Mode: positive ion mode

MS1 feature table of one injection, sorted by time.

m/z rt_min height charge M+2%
139.992 8.60 2.1e1 - -
154.995 8.60 1.6e1 - -
115.966 8.61 1.8e1 - -
265.106 8.62 1.5e1 - -
158.007 8.63 2.2e1 - -
184.993 8.64 1.7e1 - -
143.963 8.66 2.0e1 - -
110.020 8.68 3.0e1 - -
130.013 8.69 1.8e1 - -
114.974 8.69 1.3e1 - -
111.523 8.71 1.9e1 - -
171.998 8.71 1.5e1 - -
141.964 8.72 4.2e1 - -
169.982 8.74 2.2e1 - -
115.967 8.74 2.1e1 - -
158.010 8.75 2.6e1 - -
159.969 8.78 1.7e1 - -
117.963 8.78 1.1e1 - -
111.987 8.80 2.4e1 - -
102.013 8.80 1.2e1 - -
115.971 8.82 2.2e1 - -
112.963 8.82 1.4e1 - -
113.017 8.82 1.2e1 - -
110.021 8.83 2.7e1 - -
102.016 8.84 1.3e1 - -
184.988 8.85 1.6e1 - -
186.965 8.85 4.8e1 - -
143.966 8.85 1.7e1 - -
241.888 8.85 1.5e1 - -
112.967 8.89 1.6e1 - -
113.022 8.90 9.1e0 - -
186.961 8.92 5.1e1 - -
154.997 8.92 1.6e1 - -
145.935 8.92 1.3e1 - -
156.976 8.94 1.6e1 - -
145.928 8.99 1.2e1 - -
111.989 9.00 1.9e1 - -
102.017 9.01 1.2e1 - -
115.966 9.01 2.1e1 - -
100.510 9.02 2.2e1 - -
184.991 9.03 1.5e1 - -
281.105 9.04 1.6e1 - -
112.962 9.05 1.7e1 - -
369.175 9.05 1.3e1 - -
425.149 9.06 1.8e1 - -
419.238 9.06 2.9e1 - -
113.018 9.06 9.1e0 - -
141.964 9.08 4.3e1 - -
486.106 9.08 1.9e1 - -
100.513 9.08 1.2e1 - -
474.260 9.09 3.0e1 - -
267.128 9.09 2.7e1 - -
143.965 9.09 1.3e1 - -
112.522 9.09 1.1e1 - -
241.890 9.10 1.5e1 - -
121.068 9.11 3.7e1 - -
145.933 9.12 1.8e1 - -
281.112 9.12 1.6e1 - -
410.171 9.12 1.5e1 - -
404.210 9.13 3.3e1 - -
111.988 9.13 2.4e1 - -
171.996 9.14 1.3e1 - -
182.962 9.15 1.0e1 - -
419.230 9.17 2.8e1 - -
434.245 9.17 9.1e0 - -
130.013 9.18 1.1e1 - -
159.972 9.19 1.4e1 - -
475.259 9.19 1.3e1 - -
410.178 9.19 1.2e1 - -
102.012 9.21 1.0e1 - -
389.196 9.23 1.5e1 - -
101.077 9.23 1.3e1 - -
153.989 9.23 1.0e1 - -
158.007 9.23 2.6e1 - -
236.950 9.23 1.0e1 - -
159.968 9.25 1.7e1 - -
114.969 9.25 9.1e0 - -
117.964 9.26 1.1e1 - -
130.014 9.30 2.2e1 - -
184.993 9.30 1.6e1 - -
182.979 9.30 1.3e1 - -
143.966 9.31 1.7e1 - -
100.510 9.33 2.3e1 - -
154.992 9.34 1.6e1 - -
184.988 9.34 1.6e1 - -
258.893 9.34 1.0e1 - -
387.191 9.37 1.2e1 - -
159.971 9.38 1.4e1 - -
115.969 9.39 2.6e1 - -
112.517 9.40 1.1e1 - -
100.015 9.40 1.0e1 - -
158.009 9.41 2.5e1 - -
145.936 9.41 1.9e1 - -
130.969 9.46 4.9e1 - -
186.965 9.47 4.8e1 - -
115.971 9.50 2.2e1 - -
145.938 9.50 1.6e1 - -
139.992 9.52 2.7e1 - -
186.962 9.55 4.7e1 - -
112.965 9.55 1.9e1 - -
241.899 9.55 1.6e1 - -
143.961 9.55 1.6e1 - -
172.001 9.55 1.4e1 - -
154.990 9.56 1.2e1 - -
115.968 9.58 2.4e1 - -
112.960 9.59 1.2e1 - -
139.995 9.63 3.0e1 - -
102.016 9.64 1.0e1 - -
158.007 9.65 2.2e1 - -
143.968 9.66 1.7e1 - -
171.995 9.67 1.5e1 - -
141.965 9.69 4.5e1 - -
153.987 9.69 1.2e1 - -
169.985 9.71 1.8e1 - -
111.523 9.72 2.6e1 - -
154.995 9.72 1.8e1 - -
111.989 9.72 2.3e1 - -
184.996 9.73 1.5e1 - -
115.965 9.77 2.1e1 - -
117.969 9.77 9.1e0 - -
158.010 9.79 3.6e1 - -
143.965 9.80 1.8e1 - -
169.979 9.80 1.6e1 - -
140.999 9.80 1.2e1 - -
172.002 9.81 1.0e1 - -
141.963 9.82 4.0e1 - -
114.970 9.84 1.2e1 - -
130.013 9.87 1.6e1 - -
113.017 9.87 1.5e1 - -
145.932 9.87 1.2e1 - -
115.971 9.89 1.9e1 - -
171.996 9.89 9.1e0 - -
130.971 9.94 4.6e1 - -
100.014 9.94 1.1e1 - -
114.974 9.94 1.0e1 - -
102.015 9.96 1.0e1 - -
156.968 9.98 9.1e0 - -
241.891 9.99 1.9e1 - -
115.968 10.00 2.4e1 - -
154.996 10.00 1.7e1 - -
184.992 10.00 1.6e1 - -
141.963 10.00 4.0e1 - -
130.012 10.00 1.6e1 - -
141.001 10.00 1.3e1 - -
186.961 10.01 4.7e1 - -
415.223 10.02 2.2e1 - -
143.964 10.02 2.1e1 - -
165.993 10.02 1.1e1 - -
141.964 10.05 4.6e1 - -
186.965 10.05 4.2e1 - -
446.260 10.05 1.6e1 - -
128.957 10.05 5.2e1 - -
169.981 10.06 1.5e1 - -
112.519 10.07 1.4e1 - -
159.972 10.07 1.1e1 - -
111.985 10.08 1.5e1 - -
117.956 10.10 1.2e1 - -
153.987 10.10 1.1e1 - -
113.016 10.11 1.1e1 - -
143.970 10.12 1.7e1 - -
169.987 10.12 1.4e1 - -
139.993 10.13 2.9e1 - -
415.224 10.15 1.0e1 - -
158.011 10.16 1.4e1 - -
154.992 10.17 1.7e1 - -
337.240 10.18 1.6e1 - -
367.147 10.19 2.5e1 - -
184.992 10.20 1.9e1 - -
115.970 10.22 2.5e1 - -
171.996 10.22 1.1e1 - -
241.894 10.22 1.6e1 - -
135.119 10.23 1.2e1 - -
346.300 10.24 3.0e1 - -
360.317 10.24 2.5e1 - -
128.955 10.25 3.9e1 - -
360.323 10.25 3.3e1 - -
191.184 10.25 1.2e1 - -
701.354 10.26 1.7e1 - -
700.364 10.27 2.8e1 - -
615.322 10.27 1.1e1 - -
368.149 10.27 2.5e1 - -
568.261 10.27 1.1e1 - -
100.013 10.27 9.1e0 - -
705.835 10.27 9.1e0 - -
335.264 10.28 3.3e1 1 -
139.991 10.28 2.7e1 - -
112.966 10.28 1.7e1 - -
186.961 10.29 4.1e1 - -
367.649 10.29 2.6e1 - -
677.380 10.29 2.6e1 1 -
111.988 10.29 2.3e1 - -
515.329 10.29 2.1e1 - -
704.842 10.29 1.3e1 - -
569.258 10.29 1.2e1 - -
366.150 10.30 3.1e1 - -
706.355 10.30 1.2e1 - -
354.279 10.31 5.1e1 - -
241.894 10.32 1.5e1 - -
113.017 10.32 1.4e1 - -
112.517 10.32 1.3e1 - -
406.208 10.32 9.1e0 - -
360.318 10.32 1.6e1 - -
100.014 10.32 1.1e1 - -
159.972 10.33 1.3e1 - -
154.992 10.34 1.9e1 - -
114.972 10.34 9.1e0 - -
158.010 10.37 2.4e1 - -
145.938 10.37 1.4e1 - -
169.982 10.38 1.3e1 - -
112.962 10.38 1.1e1 - -
182.978 10.39 1.8e1 - -
154.988 10.39 1.4e1 - -
113.970 10.42 4.5e1 - -
143.964 10.42 2.3e1 - -
492.280 10.43 1.8e1 - -
159.969 10.43 1.0e1 - -
113.967 10.43 4.5e1 - -
368.145 10.43 1.6e1 - -
354.280 10.44 2.8e1 - -
366.653 10.44 1.0e1 - -
158.007 10.45 2.3e1 - -
700.366 10.45 1.7e1 - -
452.247 10.46 1.3e1 - -
154.995 10.47 1.5e1 - -
695.410 10.48 2.3e1 - -
112.965 10.48 1.5e1 - -
520.292 10.49 5.1e1 - -
243.215 10.49 1.0e1 - -
139.994 10.49 2.6e1 - -
117.963 10.49 9.1e0 - -
366.149 10.50 1.8e1 - -
286.128 10.50 1.0e1 - -
366.157 10.51 1.5e1 - -
515.330 10.52 1.9e1 - -
677.383 10.52 1.4e1 - -
354.277 10.54 4.7e1 - -
261.229 10.54 3.9e1 - -
659.374 10.54 2.6e1 - -
101.069 10.54 9.1e0 - -
335.262 10.54 5.1e1 1 -
695.410 10.54 3.7e1 - -
110.021 10.54 3.7e1 - -
701.348 10.54 1.8e1 - -
115.969 10.55 2.6e1 - -
102.017 10.55 1.1e1 - -
355.288 10.57 1.0e1 - -
153.989 10.57 9.1e0 - -
335.268 10.58 4.6e1 - -
595.296 10.58 1.2e1 - -
702.344 10.58 9.1e0 - -
186.964 10.59 4.1e1 - -
309.213 10.59 1.3e1 - -
701.383 10.59 1.2e1 - -
158.008 10.60 2.0e1 - -
111.987 10.60 2.0e1 - -
184.994 10.61 2.5e1 - -
354.277 10.61 2.4e1 - -
156.974 10.61 9.4e0 - -
112.516 10.65 1.1e1 - -
159.974 10.66 1.0e1 - -
165.993 10.68 9.9e0 - -
101.073 10.69 1.3e1 - -
115.966 10.71 2.6e1 - -
243.890 10.71 1.0e1 - -
117.939 10.71 9.1e0 - -
111.983 10.71 2.0e1 - -
171.998 10.71 1.3e1 - -
145.960 10.72 1.4e1 - -
130.012 10.72 1.3e1 - -
140.963 10.72 9.1e0 - -
113.018 10.75 1.8e1 - -
497.332 10.75 9.1e0 - -
142.985 10.76 9.1e0 - -
115.970 10.76 1.9e1 - -
141.003 10.76 1.5e1 - -
139.993 10.77 3.1e1 - -
112.521 10.78 1.7e1 - -
154.991 10.78 1.6e1 - -
521.300 10.78 1.2e1 - -
695.413 10.78 1.2e1 - -
159.969 10.79 1.1e1 - -
117.962 10.79 1.0e1 - -
158.004 10.80 2.2e1 - -
241.888 10.80 1.3e1 - -
335.264 10.81 2.1e1 - -
111.522 10.82 2.9e1 - -
143.967 10.82 2.4e1 - -
128.955 10.84 3.7e1 - -
476.287 10.85 3.4e1 1 -
519.339 10.86 2.9e1 - -
139.992 10.89 3.5e1 - -
115.968 10.89 2.5e1 - -
241.890 10.91 1.6e1 - -
186.963 10.92 3.8e1 - -
141.965 10.93 4.1e1 - -
113.968 10.95 5.1e1 - -
114.978 10.96 1.0e1 - -
141.961 10.97 2.7e1 - -
143.965 10.97 2.5e1 - -
112.965 10.97 1.5e1 - -
159.973 10.98 1.3e1 - -
100.014 10.98 1.7e1 - -
182.977 10.98 1.7e1 - -
117.965 11.01 1.0e1 - -
112.520 11.02 1.8e1 - -
558.165 11.02 1.3e1 - -
241.895 11.04 1.6e1 - -
243.898 11.04 9.2e0 - -
172.001 11.04 9.8e0 - -
111.988 11.05 1.9e1 - -
112.960 11.05 1.0e1 - -
100.513 11.07 3.1e1 - -
130.011 11.07 1.3e1 - -
141.989 11.08 1.5e1 - -
506.274 11.08 1.4e1 - -
487.255 11.09 4.4e1 - -
558.176 11.09 3.0e1 - -
165.987 11.09 1.0e1 - -
528.243 11.10 9.1e0 - -
469.241 11.12 3.5e1 - -
527.248 11.12 2.5e1 - -
229.054 11.12 1.1e1 - -
467.132 11.13 1.3e1 - -
113.966 11.15 4.2e1 - -
488.266 11.15 1.5e1 - -
469.134 11.15 1.0e1 - -
300.983 11.15 9.1e0 - -
169.986 11.18 1.3e1 - -
165.994 11.18 1.0e1 - -
141.965 11.19 3.7e1 - -
111.985 11.19 1.6e1 - -
632.202 11.20 1.6e1 - -
412.224 11.20 1.4e1 - -
288.630 11.20 1.1e1 - -
101.070 11.20 1.1e1 - -
1014.801 11.20 9.1e0 - -
112.968 11.20 1.0e1 - -
117.964 11.21 1.5e1 - -
635.228 11.22 1.8e1 - -
240.100 11.22 1.2e1 - -
636.210 11.23 1.1e1 - -
139.990 11.24 3.5e1 - -
112.520 11.24 1.5e1 - -
334.255 11.26 2.4e1 - -
159.965 11.26 1.2e1 - -
337.282 11.27 2.8e1 - -
637.213 11.27 1.8e1 - -
537.309 11.28 2.8e1 - -
561.284 11.28 2.5e1 - -
497.316 11.29 3.1e1 - -
143.964 11.29 2.5e1 - -
596.324 11.29 2.0e1 - -
532.361 11.29 1.9e1 - -
354.280 11.30 3.3e1 - -
140.998 11.30 1.8e1 - -
601.264 11.30 1.1e1 - -
412.213 11.31 1.7e1 - -
527.240 11.31 1.4e1 - -
102.016 11.31 9.7e0 - -
505.265 11.33 2.5e1 - -
159.971 11.33 1.3e1 - -
482.329 11.33 9.1e0 - -
335.259 11.34 3.4e1 - -
130.969 11.34 2.4e1 - -
115.970 11.34 2.1e1 - -
261.229 11.36 2.1e1 - -
154.995 11.36 1.6e1 - -
488.255 11.38 1.3e1 - -
169.989 11.39 1.3e1 - -
158.006 11.40 1.9e1 - -
334.255 11.41 1.4e1 - -
130.014 11.41 1.4e1 - -
460.289 11.42 1.7e1 - -
480.312 11.42 2.0e1 - -
186.963 11.43 3.6e1 - -
184.994 11.43 2.2e1 - -
100.015 11.43 1.1e1 - -
632.213 11.45 1.1e1 - -
527.250 11.46 1.9e1 - -
113.017 11.46 1.9e1 - -
229.050 11.46 1.5e1 - -
259.220 11.46 1.3e1 - -
101.073 11.47 1.8e1 - -
240.104 11.47 1.1e1 - -
529.250 11.47 1.4e1 - -
287.633 11.47 1.1e1 - -
141.002 11.48 1.7e1 - -
489.266 11.49 2.6e1 1 -
633.207 11.49 1.3e1 - -
635.203 11.50 1.7e1 - -
480.292 11.50 1.2e1 - -
113.969 11.51 3.9e1 - -
143.968 11.51 2.6e1 - -
141.964 11.52 3.3e1 - -
497.317 11.52 2.3e1 - -
497.325 11.53 2.3e1 - -
117.963 11.53 1.1e1 - -
261.226 11.53 4.5e1 - -
568.232 11.53 2.2e1 - -
569.241 11.53 2.1e1 - -
